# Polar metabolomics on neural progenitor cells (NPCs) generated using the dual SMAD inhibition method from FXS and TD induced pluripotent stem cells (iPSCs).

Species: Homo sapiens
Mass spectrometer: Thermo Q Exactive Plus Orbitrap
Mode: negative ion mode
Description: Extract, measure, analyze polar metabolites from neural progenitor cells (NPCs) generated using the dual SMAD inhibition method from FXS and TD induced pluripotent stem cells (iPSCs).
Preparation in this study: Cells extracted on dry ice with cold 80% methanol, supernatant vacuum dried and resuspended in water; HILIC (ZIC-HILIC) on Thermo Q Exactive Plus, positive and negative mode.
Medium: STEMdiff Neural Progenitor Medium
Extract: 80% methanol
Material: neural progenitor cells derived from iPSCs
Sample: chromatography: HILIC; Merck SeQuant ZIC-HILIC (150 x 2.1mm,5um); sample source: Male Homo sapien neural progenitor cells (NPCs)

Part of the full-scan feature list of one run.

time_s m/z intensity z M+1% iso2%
146 101.034 1.5e5 - - -
146 603.263 7.0e5 1 31 -
146 556.234 2.6e5 1 30 -
146 602.266 1.6e5 - - -
147 112.984 1.0e6 - - -
147 237.124 9.6e5 1 13 -
147 213.963 4.5e5 - - -
147 149.060 3.9e5 - - -
147 333.111 2.6e5 1 20 31
147 319.116 2.1e5 - - -
147 178.026 1.9e5 - - -
147 415.067 1.7e5 - - -
147 522.192 1.6e5 - - -
147 146.024 1.4e5 - - -
147 309.102 1.3e5 - - -
147 313.130 1.5e5 - - -
148 107.049 3.3e5 - - -
148 103.998 1.5e5 - - -
151 106.043 2.0e5 - - -
151 119.043 1.7e5 - - -
151 192.077 1.7e5 - - -
151 175.025 1.6e5 - - -
151 134.054 1.4e5 - - -
151 188.082 1.3e5 - - -
151 163.069 1.3e5 - - -
151 181.072 1.3e5 - - -
153 172.990 4.5e5 - - -
153 124.039 1.8e5 - - -
153 123.038 1.6e5 - - -
153 201.041 1.4e5 - - -
153 125.054 1.3e5 - - -
153 148.087 1.3e5 - - -
153 357.062 2.2e5 - - -
154 130.086 1.6e5 - - -
154 118.903 1.2e5 - - -
156 171.011 2.7e5 - - -
156 180.033 2.0e5 - - -
156 134.006 1.4e5 - - -
156 113.023 1.4e5 - - -
156 103.998 1.4e5 - - -
